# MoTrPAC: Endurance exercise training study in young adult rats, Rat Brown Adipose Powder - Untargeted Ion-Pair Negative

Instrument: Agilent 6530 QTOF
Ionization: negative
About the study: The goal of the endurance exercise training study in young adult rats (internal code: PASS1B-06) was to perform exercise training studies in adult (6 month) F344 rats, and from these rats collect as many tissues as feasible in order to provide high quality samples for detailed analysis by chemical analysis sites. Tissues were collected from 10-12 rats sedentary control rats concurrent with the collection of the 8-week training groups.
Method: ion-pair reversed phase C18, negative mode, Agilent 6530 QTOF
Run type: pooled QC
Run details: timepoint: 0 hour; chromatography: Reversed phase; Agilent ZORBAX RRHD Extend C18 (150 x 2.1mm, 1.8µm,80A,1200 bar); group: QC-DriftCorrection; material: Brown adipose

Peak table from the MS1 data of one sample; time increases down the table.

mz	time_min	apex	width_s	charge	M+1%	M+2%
1041.002	14.42	2.4e3	14	-	-	-
556.265	14.42	2.1e3	8	-	-	-
948.238	14.44	7.8e3	7	1	48	-
976.943	14.44	7.5e3	13	-	-	-
1061.913	14.44	5.3e3	10	-	-	-
1034.001	14.44	3.6e3	35	-	-	-
1072.008	14.44	3.6e3	35	-	-	-
566.291	14.44	3.5e3	4	-	-	-
1078.001	14.44	3.5e3	29	-	-	-
1166.006	14.44	3.5e3	38	-	-	-
1046.002	14.44	3.2e3	34	-	-	-
1176.011	14.44	3.2e3	35	-	-	-
969.994	14.44	2.8e3	35	-	-	-
1014.002	14.44	2.7e3	23	-	-	-
1187.016	14.44	2.7e3	10	-	-	-
947.994	14.44	2.6e3	33	-	-	-
931.989	14.44	2.3e3	39	-	-	-
941.999	14.44	2.2e3	36	-	-	-
450.337	14.44	2.1e3	4	-	-	-
503.362	14.46	9.9e3	5	1	36	-
520.267	14.46	6.3e3	6	1	33	-
702.245	14.46	6.3e3	7	1	40	-
595.291	14.46	5.5e3	7	-	-	-
1042.140	14.46	4.9e3	7	1	43	23
1184.014	14.46	3.4e3	39	-	-	-
1154.006	14.46	3.4e3	36	-	-	-
365.220	14.46	2.6e3	7	-	-	-
961.993	14.46	2.5e3	37	-	-	-
970.217	14.46	2.4e3	7	1	57	-
923.990	14.46	2.3e3	21	-	-	-
648.310	14.46	2.1e3	5	-	-	-
126.984	14.46	2.0e3	36	-	-	-
787.220	14.47	8.6e3	6	1	31	17
617.271	14.47	6.1e3	7	1	52	25
872.194	14.47	6.1e3	8	1	39	22
957.168	14.47	5.7e3	7	1	42	-
354.211	14.47	4.5e3	7	-	-	-
379.141	14.47	4.4e3	8	-	-	-
1127.115	14.47	3.6e3	7	1	63	-
1134.008	14.47	3.3e3	39	-	-	-
1001.996	14.47	2.9e3	22	-	-	-
1036.999	14.47	2.9e3	18	-	-	-
925.995	14.47	2.3e3	25	-	-	-
1082.998	14.47	2.2e3	17	-	-	-
1146.885	14.49	5.9e3	12	1	26	-
995.992	14.49	3.0e3	23	-	-	-
1049.003	14.49	2.2e3	16	-	-	-
896.974	14.49	2.0e3	11	-	-	-
794.924	14.51	4.1e3	4	-	-	-
472.322	14.51	3.8e3	6	-	-	-
917.995	14.51	2.1e3	40	-	-	-
280.151	14.52	4.9e3	8	-	-	-
913.992	14.52	2.4e3	33	-	-	-
388.232	14.54	8.8e3	5	1	22	-
291.187	14.54	4.3e3	6	-	-	-
1066.278	14.54	3.6e3	6	1	47	-
1122.981	14.54	3.5e3	11	-	-	-
586.308	14.54	3.0e3	18	-	-	-
910.978	14.54	2.1e3	14	-	-	-
564.296	14.56	9.3e3	6	-	-	-
496.292	14.56	5.0e3	24	-	-	-
328.185	14.56	4.2e3	44	-	-	-
494.313	14.56	3.5e3	31	-	-	-
283.254	14.56	3.1e3	15	-	-	-
501.302	14.56	2.5e3	3	-	-	-
295.219	14.56	2.1e3	6	-	-	-
1097.006	14.56	2.1e3	9	-	-	-
283.230	14.57	5.8e3	5	-	-	-
581.315	14.57	5.3e3	4	1	34	-
611.360	14.57	5.1e3	11	-	-	-
334.194	14.57	3.2e3	4	-	-	-
998.256	14.57	2.5e3	6	1	53	-
683.238	14.59	9.5e3	5	1	29	-
529.316	14.59	7.3e3	5	1	31	-
768.212	14.59	5.3e3	6	-	-	-
974.259	14.59	4.3e3	9	1	50	-
489.349	14.59	4.0e3	18	-	-	-
853.187	14.59	3.8e3	4	-	-	-
1160.919	14.59	3.6e3	12	-	-	-
100.930	14.59	2.4e3	49	-	-	-
556.273	14.59	2.2e3	8	-	-	-
1047.008	14.59	2.0e3	10	-	-	-
1075.952	14.61	4.5e3	12	-	-	-
227.195	14.62	9.6e3	6	-	-	-
505.330	14.62	7.5e3	4	1	33	-
518.254	14.62	5.3e3	6	-	-	-
991.980	14.62	3.9e3	15	-	-	-
527.310	14.62	3.0e3	6	-	-	-
737.416	14.62	2.6e3	5	-	-	-
653.061	14.62	2.5e3	12	-	-	-
592.311	14.62	2.4e3	5	-	-	-
644.321	14.62	2.0e3	12	-	-	-
745.445	14.64	7.4e3	6	1	39	-
557.410	14.64	7.4e3	6	1	38	-
567.088	14.64	6.3e3	12	-	-	-
990.961	14.64	6.1e3	12	-	-	-
543.352	14.64	5.3e3	4	-	-	-
293.170	14.64	3.6e3	7	-	-	-
374.152	14.64	3.2e3	10	-	-	-
602.316	14.64	2.7e3	5	-	-	-
730.597	14.64	2.6e3	14	-	-	-
1149.402	14.64	2.6e3	6	-	-	-
902.233	14.64	2.4e3	6	-	-	-
1137.991	14.64	2.3e3	9	-	-	-
1025.992	14.64	2.3e3	11	-	-	-
906.988	14.64	2.2e3	17	-	-	-
1175.996	14.64	2.1e3	9	-	-	-
1184.003	14.64	2.0e3	10	-	-	-
808.570	14.66	7.8e3	24	1	65	45
985.205	14.66	7.5e3	10	1	45	-
323.159	14.66	6.2e3	13	1	26	-
824.528	14.66	5.7e3	9	1	58	32
1070.177	14.66	5.3e3	11	1	50	28
483.112	14.66	3.1e3	10	-	-	-
1070.188	14.67	5.8e3	9	1	46	26
611.299	14.67	2.2e3	6	-	-	-
1113.998	14.67	2.2e3	10	-	-	-
1172.014	14.67	2.2e3	11	1	76	-
390.297	14.67	2.1e3	44	-	-	-
731.287	14.69	6.9e3	8	1	34	-
1155.154	14.69	5.0e3	10	-	-	-
901.234	14.69	4.5e3	10	-	-	-
979.457	14.69	2.9e3	7	1	80	-
600.318	14.69	2.3e3	8	-	-	-
551.308	14.69	2.1e3	8	-	-	-
1046.011	14.69	2.1e3	13	-	-	-
905.987	14.71	8.7e3	14	-	-	-
652.063	14.71	5.1e3	12	-	-	-
280.152	14.71	4.3e3	5	-	-	-
1001.281	14.71	3.8e3	7	-	-	-
143.987	14.71	3.3e3	21	-	-	-
498.252	14.71	3.1e3	6	-	-	-
402.281	14.71	3.0e3	44	-	-	-
568.087	14.71	2.8e3	10	-	-	-
1065.434	14.71	2.7e3	6	-	-	-
495.288	14.71	2.4e3	6	-	-	-
478.135	14.71	2.4e3	6	-	-	-
565.317	14.71	2.3e3	11	-	-	-
526.303	14.72	4.5e3	5	-	-	-
603.294	14.72	3.6e3	6	-	-	-
778.450	14.72	2.2e3	4	-	-	-
659.325	14.72	2.0e3	6	1	64	-
352.238	14.72	2.0e3	11	-	-	-
529.277	14.74	1.0e4	4	-	-	-
931.443	14.74	5.5e3	5	1	43	-
494.288	14.74	4.4e3	11	-	-	-
520.256	14.74	4.3e3	4	-	-	-
316.914	14.74	4.1e3	11	-	-	-
474.252	14.74	4.0e3	4	-	-	-
474.334	14.74	3.8e3	4	-	-	-
730.604	14.74	3.7e3	6	-	-	-
1038.400	14.74	3.7e3	4	1	51	-
495.128	14.74	3.6e3	5	-	-	-
810.580	14.74	3.1e3	6	-	-	-
954.430	14.74	2.9e3	6	1	51	-
271.222	14.74	2.6e3	5	-	-	-
1123.377	14.74	2.6e3	6	1	61	-
540.302	14.76	9.2e3	4	-	-	-
567.341	14.76	6.8e3	7	-	-	-
1044.153	14.76	5.9e3	3	-	-	-
894.948	14.79	2.6e3	7	-	-	-
130.944	14.81	9.0e3	30	-	-	-
401.899	14.81	5.9e3	9	-	-	-
434.238	14.81	5.2e3	3	-	-	-
597.296	14.81	5.1e3	6	-	-	-
253.217	14.81	3.1e3	4	-	-	-
1000.304	14.81	2.8e3	6	1	46	-
397.150	14.81	2.6e3	5	-	-	-
896.341	14.81	2.5e3	4	-	-	-
402.261	14.81	2.1e3	8	-	-	-
1038.019	14.81	2.0e3	10	-	-	-
829.295	14.82	3.3e3	6	1	32	-
1174.968	14.82	2.5e3	10	-	-	-
629.248	14.82	2.2e3	4	-	-	-
738.278	14.82	2.1e3	6	-	-	-
323.189	14.84	9.7e3	4	-	-	-
920.027	14.84	5.2e3	11	1	30	-
494.300	14.84	5.2e3	95	-	-	-
666.097	14.84	3.8e3	10	1	39	-
605.246	14.84	3.2e3	6	-	-	-
659.343	14.84	2.4e3	11	-	-	-
497.316	14.84	2.3e3	11	-	-	-
1098.246	14.84	2.2e3	9	-	-	-
669.296	14.84	2.1e3	7	-	-	-
751.076	14.84	2.0e3	9	-	-	-
690.298	14.85	9.5e3	5	-	-	-
407.187	14.85	9.2e3	10	-	-	-
552.331	14.85	8.7e3	6	1	25	-
651.376	14.85	7.8e3	10	1	49	-
758.334	14.85	5.1e3	10	1	54	-
535.241	14.85	4.8e3	5	-	-	-
471.215	14.85	4.7e3	4	-	-	-
848.453	14.85	3.8e3	6	1	45	-
674.361	14.85	3.6e3	8	-	-	-
295.228	14.85	3.5e3	4	-	-	-
307.195	14.85	3.3e3	7	-	-	-
640.283	14.85	2.8e3	5	-	-	-
933.430	14.85	2.8e3	4	-	-	-
685.274	14.85	2.6e3	5	-	-	-
637.360	14.85	2.4e3	10	1	51	-
818.500	14.85	2.4e3	5	-	-	-
592.301	14.85	2.3e3	7	-	-	-
776.452	14.85	2.0e3	5	-	-	-
976.306	14.87	9.7e3	7	1	50	19
557.384	14.87	7.5e3	5	1	42	-
592.251	14.87	6.6e3	5	-	-	-
225.186	14.87	5.4e3	8	-	-	-
378.156	14.87	4.4e3	4	-	-	-
645.309	14.87	3.9e3	5	-	-	-
493.338	14.87	2.3e3	13	-	-	-
852.585	14.87	2.3e3	8	1	60	-
388.180	14.87	2.2e3	8	-	-	-
335.191	14.87	2.2e3	4	-	-	-
751.277	14.89	1.0e4	5	1	36	-
561.256	14.89	8.7e3	5	-	-	-
836.254	14.89	8.4e3	5	-	-	-
531.347	14.89	6.9e3	5	1	33	-
566.331	14.89	6.2e3	6	-	-	-
921.231	14.89	5.3e3	5	-	-	-
298.156	14.89	3.9e3	32	-	-	-
731.211	14.89	3.0e3	4	-	-	-
998.289	14.89	2.8e3	7	-	-	-
415.353	14.89	2.7e3	7	-	-	-
1099.450	14.89	2.3e3	5	-	-	-
503.333	14.89	2.2e3	5	-	-	-
929.494	14.90	7.2e3	5	1	51	15
1014.472	14.90	4.6e3	6	-	-	-
568.313	14.90	4.0e3	4	-	-	-
588.313	14.90	3.1e3	5	-	-	-
802.470	14.90	3.0e3	5	-	-	-
1091.185	14.90	2.8e3	5	-	-	-
750.072	14.92	8.8e3	11	-	-	-
367.216	14.92	8.4e3	5	-	-	-
835.049	14.92	7.1e3	11	-	-	-
594.301	14.92	5.9e3	5	1	34	-
435.211	14.92	4.8e3	5	-	-	-
843.311	14.92	4.6e3	10	1	51	-
928.290	14.92	3.8e3	10	-	-	-
1005.005	14.92	3.4e3	11	-	-	-
1013.267	14.92	3.1e3	10	1	44	-
297.243	14.92	2.7e3	10	-	-	-
408.190	14.92	2.1e3	10	-	-	-
972.370	14.94	9.9e3	5	1	43	22
609.256	14.94	9.6e3	5	1	36	-
673.357	14.94	7.9e3	10	-	-	-
850.470	14.94	6.1e3	4	-	-	-
714.297	14.94	5.7e3	5	1	51	-
303.233	14.94	5.6e3	6	-	-	-
892.516	14.94	5.6e3	4	1	56	-
1026.319	14.94	5.3e3	7	1	47	-
694.234	14.94	4.5e3	6	-	-	-
573.320	14.94	4.2e3	4	-	-	-
132.924	14.94	4.2e3	24	-	-	-
779.211	14.94	4.0e3	4	-	-	-
835.513	14.94	3.7e3	5	-	-	-
799.276	14.94	3.0e3	5	-	-	-
872.453	14.94	2.9e3	7	-	-	-
884.254	14.94	2.7e3	5	-	-	-
506.347	14.94	2.5e3	4	-	-	-
944.942	14.94	2.4e3	6	-	-	-
592.392	14.94	2.3e3	10	-	-	-
552.273	14.94	2.2e3	4	-	-	-
436.252	14.94	2.1e3	4	-	-	-
811.514	14.95	8.1e3	4	1	47	-
826.468	14.95	7.1e3	5	1	54	-
1002.321	14.95	6.9e3	6	1	51	20
953.493	14.95	6.0e3	5	1	52	-
482.348	14.95	5.6e3	5	1	46	-
740.255	14.95	4.3e3	6	-	-	-
567.330	14.95	3.1e3	8	-	-	-
205.083	14.95	3.0e3	6	-	-	-
1038.471	14.95	2.6e3	6	-	-	-
706.281	14.95	2.5e3	6	-	-	-
825.233	14.95	2.3e3	5	-	-	-
910.208	14.95	2.2e3	5	-	-	-
670.233	14.97	9.5e3	6	1	40	-
755.210	14.97	7.9e3	5	-	-	-
411.241	14.97	5.5e3	5	-	-	-
1030.209	14.97	5.2e3	5	1	27	-
485.323	14.97	4.3e3	4	1	38	-
528.274	14.97	3.8e3	10	-	-	-
986.607	14.97	3.3e3	3	-	-	-
1001.562	14.97	3.1e3	4	1	52	-
1115.183	14.97	2.9e3	5	-	-	-
925.166	14.97	2.5e3	6	-	-	-
854.501	14.97	2.4e3	5	1	83	-
1043.609	14.99	9.6e3	5	1	56	31
526.292	14.99	8.7e3	7	-	-	-
1148.651	14.99	8.7e3	4	1	57	25
945.231	14.99	7.6e3	5	1	36	-
687.324	14.99	6.2e3	6	1	34	-
684.349	14.99	5.8e3	7	1	35	-
1114.623	14.99	5.8e3	5	1	61	-
1128.587	14.99	4.7e3	5	1	61	-
840.189	14.99	4.5e3	5	-	-	-
446.287	14.99	2.9e3	5	-	-	-
655.421	15.00	8.5e3	5	1	48	-
741.245	15.00	8.5e3	5	1	24	-
653.292	15.00	5.8e3	5	1	40	-
826.222	15.00	4.4e3	5	-	-	-
213.186	15.00	3.6e3	7	-	-	-
1104.589	15.00	3.4e3	4	1	59	-
911.199	15.00	3.3e3	6	-	-	-
620.355	15.00	3.2e3	4	-	-	-
455.269	15.00	2.8e3	5	-	-	-
546.283	15.00	2.7e3	11	-	-	-
1074.318	15.00	2.3e3	11	1	53	-
996.177	15.00	2.2e3	4	-	-	-
1019.609	15.02	8.5e3	5	1	54	23
557.363	15.02	7.3e3	4	1	41	16
1090.621	15.02	6.9e3	4	-	-	-
646.233	15.02	6.8e3	5	1	28	-
543.307	15.02	6.4e3	6	-	-	-
558.288	15.02	4.7e3	7	-	-	-
540.332	15.02	4.2e3	5	1	38	-
544.293	15.02	3.8e3	4	-	-	-
1175.600	15.02	2.9e3	4	-	-	-
390.312	15.02	2.3e3	47	-	-	-
901.164	15.02	2.1e3	7	-	-	-
1080.586	15.04	4.7e3	4	1	58	-
731.210	15.04	4.5e3	6	-	-	-
504.309	15.04	4.5e3	5	-	-	-
830.500	15.04	3.7e3	6	1	55	-
1097.675	15.04	3.1e3	4	-	-	-
816.189	15.04	2.8e3	7	-	-	-
1165.566	15.04	2.6e3	4	1	81	-
816.485	15.04	2.4e3	5	1	48	-
748.300	15.04	2.0e3	4	-	-	-
1006.207	15.05	8.1e3	7	1	43	-
858.531	15.05	7.4e3	5	1	54	31
1091.185	15.05	6.5e3	6	1	32	-
349.205	15.05	5.5e3	5	-	-	-
271.228	15.05	4.8e3	6	-	-	-
1176.163	15.05	3.7e3	7	1	33	-
522.297	15.05	3.4e3	7	1	29	-
564.332	15.05	2.7e3	4	-	-	-
353.216	15.05	2.4e3	17	-	-	-
251.201	15.07	7.0e3	5	1	27	-
496.265	15.07	4.9e3	5	-	-	-
447.215	15.07	4.7e3	4	-	-	-
943.509	15.07	3.5e3	5	1	48	-
1050.320	15.09	8.4e3	8	1	48	-
433.237	15.09	5.6e3	6	-	-	-
496.232	15.09	4.4e3	6	-	-	-
526.458	15.09	2.4e3	4	-	-	-
1022.190	15.09	2.3e3	4	-	-	-
1116.634	15.09	2.1e3	5	1	92	-
767.260	15.10	8.0e3	5	1	27	-
852.237	15.10	6.1e3	5	-	-	-
567.289	15.10	4.0e3	4	-	-	-
568.253	15.10	3.7e3	4	-	-	-
937.213	15.10	3.6e3	5	-	-	-
472.302	15.10	2.6e3	5	-	-	-
608.344	15.10	2.6e3	4	-	-	-
679.307	15.10	2.4e3	6	-	-	-
464.279	15.10	2.3e3	4	-	-	-
1107.168	15.10	2.3e3	4	-	-	-
1081.250	15.10	2.1e3	5	1	57	-
1072.299	15.10	2.0e3	8	1	62	-
307.195	15.12	9.6e3	4	1	13	-
647.322	15.12	5.8e3	6	-	-	-
628.362	15.12	5.1e3	5	-	-	-
680.364	15.12	4.8e3	6	1	40	-
611.273	15.12	2.5e3	5	1	61	-
568.321	15.12	2.2e3	18	-	-	-
716.315	15.12	2.0e3	5	-	-	-
1052.654	15.14	4.3e3	4	-	-	-
639.327	15.14	3.7e3	5	-	-	-
834.533	15.14	3.6e3	5	1	62	-
636.352	15.14	3.4e3	6	1	49	-
1076.653	15.14	3.3e3	5	1	41	-
367.232	15.14	3.2e3	13	-	-	-
820.518	15.14	2.2e3	4	-	-	-
982.210	15.15	6.9e3	6	1	40	-
573.423	15.15	6.5e3	5	1	29	-
1067.187	15.15	6.2e3	5	1	32	-
1152.163	15.15	3.8e3	6	-	-	-
569.321	15.15	3.1e3	7	-	-	-
457.401	15.15	2.6e3	5	-	-	-
714.222	15.15	2.1e3	4	-	-	-
473.231	15.17	5.3e3	5	-	-	-
607.261	15.17	4.9e3	5	-	-	-
849.065	15.17	2.9e3	11	1	33	-
239.201	15.17	2.6e3	11	-	-	-
593.368	15.17	2.3e3	5	-	-	-
629.243	15.17	2.1e3	5	-	-	-
571.853	15.19	7.8e3	13	-	-	-
509.155	15.19	7.4e3	11	-	-	-
486.876	15.19	7.2e3	14	-	-	-
594.268	15.19	7.0e3	4	1	27	-
656.831	15.19	7.0e3	12	-	-	-
741.809	15.19	6.0e3	13	-	-	-
572.303	15.19	5.8e3	6	-	-	-
594.132	15.19	5.7e3	12	-	-	-
826.787	15.19	5.3e3	12	-	-	-
679.110	15.19	4.8e3	12	1	24	-
764.088	15.19	3.8e3	11	-	-	-
996.742	15.19	3.8e3	11	-	-	-
656.365	15.19	3.7e3	5	1	39	-
297.244	15.19	3.6e3	7	-	-	-
